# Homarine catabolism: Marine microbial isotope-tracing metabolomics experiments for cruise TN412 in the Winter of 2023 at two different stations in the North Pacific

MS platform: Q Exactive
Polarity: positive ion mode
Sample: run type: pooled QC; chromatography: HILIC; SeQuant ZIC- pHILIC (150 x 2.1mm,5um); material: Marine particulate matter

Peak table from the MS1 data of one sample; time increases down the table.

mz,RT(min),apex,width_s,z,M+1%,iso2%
172.109,8.35,5.2e4,8,-,-,-
150.066,8.35,5.1e4,13,-,-,-
233.114,8.35,5.1e4,8,-,-,-
234.135,8.35,5.1e4,7,-,-,-
71.061,8.35,4.8e4,9,-,-,-
123.067,8.37,2.9e5,7,-,-,-
102.067,8.37,2.8e5,8,-,-,-
136.087,8.37,2.6e5,7,-,-,-
151.098,8.37,2.6e5,6,-,-,-
154.098,8.37,2.4e5,6,-,-,-
179.093,8.37,2.3e5,6,-,-,-
126.066,8.37,2.2e5,7,-,-,-
149.082,8.37,2.2e5,7,-,-,-
163.098,8.37,2.0e5,7,-,-,-
152.082,8.37,1.8e5,8,-,-,-
128.082,8.37,1.8e5,8,-,-,-
164.093,8.37,1.7e5,6,-,-,-
141.077,8.37,1.7e5,7,-,-,-
193.109,8.37,1.7e5,8,-,-,-
167.093,8.37,1.6e5,6,-,-,-
156.077,8.37,1.6e5,7,-,-,-
108.056,8.37,1.5e5,7,-,-,-
208.120,8.37,1.5e5,7,-,-,-
170.093,8.37,1.5e5,6,-,-,-
175.098,8.37,1.5e5,7,-,-,-
181.109,8.37,1.4e5,7,-,-,-
194.104,8.37,1.4e5,8,-,-,-
139.098,8.37,1.4e5,8,-,-,-
166.098,8.37,1.3e5,9,-,-,-
217.120,8.37,1.2e5,8,-,-,-
100.051,8.37,1.2e5,7,-,-,-
220.119,8.37,1.2e5,8,-,-,-
153.077,8.37,1.1e5,8,-,-,-
202.109,8.37,1.1e5,6,-,-,-
176.093,8.37,1.1e5,8,-,-,-
109.076,8.37,1.1e5,8,-,-,-
206.104,8.37,1.1e5,9,-,-,-
148.087,8.37,1.1e5,6,-,-,-
161.082,8.37,1.0e5,6,-,-,-
191.093,8.37,9.8e4,7,-,-,-
130.098,8.37,9.6e4,9,-,-,-
188.093,8.37,8.5e4,7,-,-,-
205.109,8.37,8.2e4,7,-,-,-
142.098,8.37,7.9e4,8,-,-,-
113.082,8.37,7.7e4,7,-,-,-
138.103,8.37,7.7e4,8,-,-,-
145.097,8.37,7.6e4,8,-,-,-
168.113,8.37,7.1e4,8,-,-,-
178.098,8.37,6.8e4,7,-,-,-
134.072,8.37,6.8e4,8,-,-,-
164.082,8.37,6.7e4,8,-,-,-
183.088,8.37,6.6e4,6,-,-,-
143.082,8.37,6.5e4,8,-,-,-
173.082,8.37,6.2e4,10,-,-,-
135.067,8.37,5.9e4,9,-,-,-
192.124,8.37,5.9e4,7,-,-,-
189.114,8.37,5.8e4,8,-,-,-
247.130,8.37,5.7e4,7,-,-,-
142.061,8.37,5.6e4,9,-,-,-
231.135,8.37,5.4e4,11,-,-,-
246.135,8.37,5.4e4,5,-,-,-
152.071,8.40,7.6e4,14,-,-,-
99.075,8.40,6.9e4,12,-,-,-
126.103,8.42,1.0e5,9,-,-,-
114.092,8.43,4.2e5,106,-,-,-
269.088,8.43,1.9e5,15,-,-,-
161.096,8.43,5.7e4,66,-,-,-
160.097,8.45,3.4e5,15,-,-,-
188.071,8.45,1.4e5,16,-,-,-
205.097,8.45,1.4e5,15,-,-,-
93.041,8.48,4.9e4,49,-,-,-
112.087,8.49,2.2e5,5,-,-,-
166.975,8.57,5.5e4,54,-,-,-
94.547,8.60,4.8e4,12,-,-,-
209.085,8.62,5.9e4,13,-,-,-
112.051,8.66,1.4e5,11,-,-,-
119.082,8.66,1.2e5,5,-,-,-
176.128,8.68,1.2e5,14,-,-,-
159.077,8.69,1.4e5,12,-,-,-
186.113,8.72,1.1e5,14,-,-,-
94.546,8.72,8.3e4,14,-,-,-
127.073,8.74,1.0e5,10,-,-,-
178.118,8.74,9.3e4,20,-,-,-
114.055,8.74,5.8e4,8,-,-,-
164.093,8.75,3.7e5,5,-,-,-
169.109,8.75,3.7e5,6,-,-,-
193.109,8.75,3.6e5,5,-,-,-
175.098,8.75,3.6e5,5,-,-,-
152.082,8.75,3.5e5,5,-,-,-
165.114,8.75,3.3e5,5,-,-,-
126.103,8.75,3.3e5,5,-,-,-
138.066,8.75,3.3e5,5,-,-,-
208.120,8.75,3.1e5,5,-,-,-
181.109,8.75,3.0e5,5,-,-,-
111.092,8.75,3.0e5,5,-,-,-
220.119,8.75,2.9e5,5,-,-,-
109.076,8.75,2.6e5,5,-,-,-
168.113,8.75,2.6e5,5,-,-,-
150.103,8.75,2.5e5,5,-,-,-
113.083,8.75,2.5e5,5,-,-,-
177.114,8.75,2.4e5,6,-,-,-
141.066,8.75,2.4e5,11,-,-,-
161.082,8.75,2.4e5,5,-,-,-
207.124,8.75,2.3e5,8,-,-,-
148.087,8.75,2.3e5,5,-,-,-
206.104,8.75,2.2e5,5,-,-,-
191.093,8.75,2.2e5,5,-,-,-
232.120,8.75,2.1e5,5,-,-,-
164.082,8.75,2.0e5,5,-,-,-
134.071,8.75,2.0e5,5,-,-,-
184.108,8.75,2.0e5,5,-,-,-
197.104,8.75,1.8e5,5,-,-,-
204.125,8.75,1.6e5,5,-,-,-
188.093,8.75,1.6e5,6,-,-,-
124.051,8.75,1.6e5,5,-,-,-
218.104,8.75,1.6e5,6,-,-,-
139.087,8.75,1.6e5,5,-,-,-
189.114,8.75,1.5e5,5,-,-,-
142.061,8.75,1.5e5,5,-,-,-
195.088,8.75,1.5e5,7,-,-,-
173.082,8.75,1.5e5,5,-,-,-
178.098,8.75,1.4e5,6,-,-,-
222.135,8.75,1.4e5,6,-,-,-
203.104,8.75,1.3e5,5,-,-,-
135.067,8.75,1.3e5,5,-,-,-
168.077,8.75,1.3e5,6,-,-,-
96.056,8.75,1.2e5,5,-,-,-
185.103,8.75,1.2e5,5,-,-,-
273.146,8.75,1.1e5,4,-,-,-
123.056,8.75,1.1e5,6,-,-,-
221.115,8.75,1.1e5,4,-,-,-
259.130,8.75,1.1e5,6,-,-,-
150.066,8.75,1.1e5,6,-,-,-
245.115,8.75,1.0e5,4,-,-,-
177.077,8.75,9.9e4,5,-,-,-
219.124,8.75,9.3e4,4,-,-,-
202.922,8.75,9.1e4,34,-,-,-
219.099,8.75,8.8e4,6,-,-,-
244.119,8.75,8.7e4,6,-,-,-
121.076,8.75,8.5e4,6,-,-,-
109.040,8.75,8.3e4,4,-,-,-
204.088,8.75,8.3e4,5,-,-,-
246.135,8.75,8.2e4,5,-,-,-
139.062,8.75,8.1e4,5,-,-,-
107.061,8.75,8.0e4,6,-,-,-
238.130,8.75,8.0e4,4,-,-,-
150.078,8.75,7.7e4,6,-,-,-
127.050,8.75,7.6e4,5,-,-,-
256.131,8.75,7.2e4,4,-,-,-
257.151,8.75,7.1e4,5,-,-,-
215.104,8.75,7.0e4,4,-,-,-
230.104,8.75,6.9e4,6,-,-,-
160.088,8.75,6.9e4,8,-,-,-
60.056,8.75,6.6e4,6,-,-,-
186.124,8.75,6.6e4,7,-,-,-
245.151,8.75,6.1e4,6,-,-,-
120.056,8.75,6.0e4,7,-,-,-
228.124,8.75,6.0e4,5,-,-,-
286.141,8.75,5.8e4,4,-,-,-
275.125,8.75,5.7e4,5,-,-,-
227.114,8.75,5.1e4,6,-,-,-
230.140,8.75,5.0e4,7,-,-,-
141.114,8.75,5.0e4,7,-,-,-
187.108,8.75,5.0e4,22,-,-,-
111.080,8.75,4.8e4,8,-,-,-
130.098,8.77,4.3e5,5,-,-,-
167.093,8.77,4.1e5,6,-,-,-
122.007,8.77,4.1e5,41,1,12,-
128.082,8.77,4.0e5,4,-,-,-
139.098,8.77,3.9e5,3,-,-,-
115.087,8.77,3.7e5,5,-,-,-
194.104,8.77,3.7e5,5,-,-,-
141.077,8.77,3.6e5,5,-,-,-
166.098,8.77,3.5e5,5,-,-,-
170.093,8.77,3.5e5,5,-,-,-
114.067,8.77,3.4e5,4,-,-,-
131.082,8.77,3.4e5,4,-,-,-
127.087,8.77,3.3e5,3,-,-,-
87.092,8.77,3.3e5,4,-,-,-
178.108,8.77,3.2e5,5,-,-,-
156.077,8.77,3.2e5,5,-,-,-
100.051,8.77,3.2e5,3,-,-,-
145.097,8.77,2.8e5,4,-,-,-
202.109,8.77,2.8e5,5,-,-,-
111.056,8.77,2.8e5,8,-,-,-
108.056,8.77,2.8e5,5,-,-,-
138.103,8.77,2.7e5,3,-,-,-
217.120,8.77,2.7e5,4,-,-,-
165.077,8.77,2.6e5,5,-,-,-
103.087,8.77,2.3e5,6,-,-,-
142.098,8.77,2.3e5,4,-,-,-
87.056,8.77,2.2e5,5,-,-,-
120.973,8.77,2.2e5,47,-,-,-
192.124,8.77,2.0e5,4,-,-,-
176.093,8.77,2.0e5,5,-,-,-
158.093,8.77,1.8e5,5,-,-,-
153.077,8.77,1.8e5,5,-,-,-
144.077,8.77,1.7e5,5,-,-,-
99.092,8.77,1.6e5,5,-,-,-
182.093,8.77,1.6e5,8,-,-,-
172.108,8.77,1.5e5,5,-,-,-
100.040,8.77,1.4e5,6,-,-,-
195.124,8.77,1.4e5,5,-,-,-
129.066,8.77,1.4e5,6,-,-,-
236.114,8.77,1.3e5,5,-,-,-
71.061,8.77,1.3e5,5,-,-,-
85.040,8.77,1.3e5,5,-,-,-
100.087,8.77,1.3e5,7,-,-,-
146.076,8.77,1.2e5,5,-,-,-
129.103,8.77,1.2e5,4,-,-,-
231.135,8.77,1.2e5,4,-,-,-
69.045,8.77,1.2e5,5,-,-,-
137.984,8.77,1.0e5,7,-,-,-
127.098,8.77,8.9e4,6,-,-,-
161.092,8.77,7.3e4,19,-,-,-
198.124,8.77,7.3e4,7,-,-,-
103.051,8.77,6.7e4,7,-,-,-
88.051,8.77,6.6e4,14,-,-,-
217.108,8.77,6.6e4,6,-,-,-
141.102,8.77,6.2e4,6,-,-,-
118.062,8.77,6.0e4,7,-,-,-
115.051,8.77,6.0e4,14,-,-,-
270.147,8.77,5.4e4,7,-,-,-
176.105,8.80,3.4e5,18,1,17,-
244.093,8.81,2.3e5,13,-,-,-
266.075,8.81,1.7e5,8,-,-,-
182.067,8.81,1.1e5,12,-,-,-
180.118,8.81,1.1e5,17,-,-,-
179.115,8.81,6.2e4,20,-,-,-
179.121,8.83,9.8e4,19,-,-,-
185.092,8.86,2.6e5,14,1,10,21
226.937,8.86,1.7e5,43,1,15,17
137.082,8.88,3.2e5,8,-,-,-
151.098,8.88,1.6e5,9,-,-,-
152.082,8.88,1.3e5,9,-,-,-
167.093,8.88,1.0e5,8,-,-,-
91.030,8.88,8.1e4,22,-,-,-
123.067,8.89,1.9e5,8,-,-,-
117.066,8.89,1.8e5,7,-,-,-
155.093,8.89,1.3e5,9,-,-,-
175.098,8.89,1.1e5,8,-,-,-
358.880,8.89,7.7e4,39,-,-,-
171.088,8.89,5.8e4,6,-,-,-
180.088,8.89,5.1e4,7,-,-,-
174.113,8.92,1.4e5,16,-,-,-
188.942,8.92,5.1e4,26,-,-,-
170.118,8.94,1.6e5,14,-,-,-
154.098,8.94,1.4e5,9,-,-,-
206.139,8.94,8.4e4,16,-,-,-
292.908,8.95,1.4e5,45,-,-,-
221.084,8.95,8.3e4,12,-,-,-
268.893,8.95,4.9e4,49,-,-,-
186.944,8.98,3.2e5,47,1,16,-
163.110,8.98,9.4e4,12,-,-,-
258.131,9.00,5.8e4,13,-,-,-
141.001,9.01,1.3e5,16,-,-,-
284.295,9.01,5.0e4,57,-,-,-
124.041,9.03,4.0e5,25,-,-,-
285.145,9.03,3.3e5,16,1,14,-
115.087,9.03,8.6e4,4,-,-,-
325.088,9.03,6.7e4,9,-,-,-
124.004,9.03,6.3e4,18,-,-,-
197.115,9.03,6.0e4,11,-,-,-
260.113,9.03,5.2e4,12,-,-,-
144.102,9.04,2.7e5,12,1,8,-
153.054,9.04,2.0e5,13,-,-,-
175.036,9.04,1.2e5,13,-,-,-
190.013,9.04,1.2e5,12,-,-,-
198.080,9.04,1.0e5,8,-,-,-
237.146,9.06,1.4e5,15,-,-,-
215.065,9.06,7.6e4,11,-,-,-
135.030,9.06,5.0e4,12,-,-,-
168.069,9.07,2.0e5,12,-,-,-
94.547,9.09,4.9e4,20,-,-,-
72.081,9.12,3.3e5,8,-,-,-
127.073,9.14,1.0e5,19,-,-,-
71.061,9.14,5.3e4,16,-,-,-
164.092,9.15,3.6e5,18,1,10,-
147.048,9.18,2.8e5,10,1,9,-
99.092,9.18,1.4e5,6,-,-,-
144.113,9.18,7.1e4,9,-,-,-
114.055,9.18,5.0e4,10,-,-,-
248.860,9.18,4.8e4,9,-,-,-
72.081,9.20,3.8e5,6,1,6,31
277.090,9.20,3.4e5,8,1,11,-
130.098,9.21,1.6e5,7,-,-,-
145.097,9.21,1.4e5,6,-,-,-
142.098,9.21,1.3e5,9,-,-,-
141.000,9.21,1.3e5,12,-,-,-
69.045,9.21,1.0e5,8,-,-,-
144.077,9.21,9.8e4,7,-,-,-
187.098,9.21,9.2e4,6,-,-,-
153.114,9.21,9.1e4,7,-,-,-
183.088,9.21,8.8e4,6,-,-,-
192.124,9.21,8.7e4,6,-,-,-
183.124,9.21,8.4e4,9,-,-,-
180.088,9.21,8.3e4,6,-,-,-
247.130,9.21,8.2e4,8,-,-,-
135.067,9.21,8.1e4,6,-,-,-
192.088,9.21,7.9e4,6,-,-,-
203.104,9.21,7.4e4,6,-,-,-
223.119,9.21,7.3e4,6,-,-,-
152.093,9.21,7.2e4,6,-,-,-
168.077,9.21,7.1e4,10,-,-,-
245.115,9.21,6.8e4,7,-,-,-
166.072,9.21,6.0e4,10,-,-,-
199.119,9.21,5.7e4,7,-,-,-
222.099,9.21,5.2e4,15,-,-,-
221.115,9.21,5.2e4,6,-,-,-
244.131,9.21,4.9e4,7,-,-,-
154.098,9.23,4.3e5,6,-,-,-
84.056,9.23,3.7e5,14,-,-,-
117.066,9.23,3.7e5,7,-,-,-
149.082,9.23,3.5e5,6,-,-,-
125.071,9.23,3.3e5,8,-,-,-
179.093,9.23,3.3e5,7,-,-,-
126.066,9.23,3.2e5,6,-,-,-
123.067,9.23,3.1e5,10,-,-,-
113.071,9.23,2.8e5,14,-,-,-
155.093,9.23,2.7e5,6,-,-,-
152.082,9.23,2.7e5,6,-,-,-
194.104,9.23,2.7e5,4,-,-,-
139.098,9.23,2.6e5,6,-,-,-
170.093,9.23,2.6e5,6,-,-,-
128.082,9.23,2.6e5,6,-,-,-
166.098,9.23,2.5e5,7,-,-,-
175.098,9.23,2.5e5,6,-,-,-
138.066,9.23,2.4e5,8,-,-,-
167.093,9.23,2.4e5,6,-,-,-
169.108,9.23,2.4e5,4,-,-,-
193.109,9.23,2.3e5,6,-,-,-
156.077,9.23,2.3e5,6,-,-,-
108.056,9.23,2.3e5,7,-,-,-
87.056,9.23,2.3e5,8,-,-,-
165.114,9.23,2.2e5,9,-,-,-
202.109,9.23,2.2e5,4,-,-,-
165.077,9.23,2.2e5,6,-,-,-
99.067,9.23,2.2e5,7,-,-,-
89.072,9.23,2.2e5,6,-,-,-
178.109,9.23,2.2e5,6,-,-,-
148.087,9.23,2.2e5,6,-,-,-
141.077,9.23,2.1e5,6,-,-,-
114.067,9.23,2.1e5,6,-,-,-
181.109,9.23,2.0e5,4,-,-,-
127.087,9.23,1.9e5,6,-,-,-
116.082,9.23,1.9e5,7,-,-,-
208.119,9.23,1.9e5,7,-,-,-
109.076,9.23,1.9e5,6,-,-,-
131.082,9.23,1.9e5,6,-,-,-
146.093,9.23,1.8e5,6,-,-,-
206.104,9.23,1.8e5,6,-,-,-
138.103,9.23,1.8e5,6,-,-,-
220.119,9.23,1.8e5,7,-,-,-
115.087,9.23,1.8e5,6,-,-,-
111.092,9.23,1.7e5,6,-,-,-
100.051,9.23,1.7e5,6,-,-,-
87.092,9.23,1.7e5,8,-,-,-
126.103,9.23,1.6e5,6,-,-,-
217.120,9.23,1.6e5,6,-,-,-
191.093,9.23,1.6e5,6,-,-,-
232.120,9.23,1.5e5,8,-,-,-
177.114,9.23,1.5e5,8,-,-,-
134.071,9.23,1.5e5,7,-,-,-
164.082,9.23,1.5e5,6,-,-,-
161.082,9.23,1.5e5,8,-,-,-
150.103,9.23,1.4e5,7,-,-,-
113.082,9.23,1.4e5,6,-,-,-
176.093,9.23,1.4e5,9,-,-,-
168.113,9.23,1.3e5,6,-,-,-
205.109,9.23,1.3e5,6,-,-,-
197.104,9.23,1.2e5,7,-,-,-
173.082,9.23,1.2e5,6,-,-,-
153.077,9.23,1.1e5,12,-,-,-
182.093,9.23,1.1e5,6,-,-,-
188.093,9.23,1.1e5,7,-,-,-
124.051,9.23,1.1e5,7,-,-,-
209.104,9.23,1.1e5,6,-,-,-
195.124,9.23,1.1e5,6,-,-,-
178.098,9.23,1.1e5,6,-,-,-
189.114,9.23,1.1e5,6,-,-,-
150.066,9.23,1.1e5,8,-,-,-
196.119,9.23,1.1e5,7,-,-,-
195.088,9.23,1.1e5,6,-,-,-
216.124,9.23,1.0e5,11,-,-,-
234.135,9.23,1.0e5,10,-,-,-
211.119,9.23,9.9e4,6,-,-,-
218.104,9.23,9.8e4,6,-,-,-
184.108,9.23,9.6e4,14,-,-,-
204.125,9.23,9.6e4,5,-,-,-
129.066,9.23,9.6e4,6,-,-,-
142.061,9.23,9.5e4,6,-,-,-
259.130,9.23,9.4e4,7,-,-,-
96.056,9.23,9.2e4,14,-,-,-
129.103,9.23,9.2e4,8,-,-,-
158.093,9.23,8.9e4,9,-,-,-
236.114,9.23,8.7e4,7,-,-,-
172.108,9.23,8.6e4,8,-,-,-
219.124,9.23,8.6e4,6,-,-,-
244.119,9.23,8.4e4,6,-,-,-
205.120,9.23,8.3e4,6,-,-,-
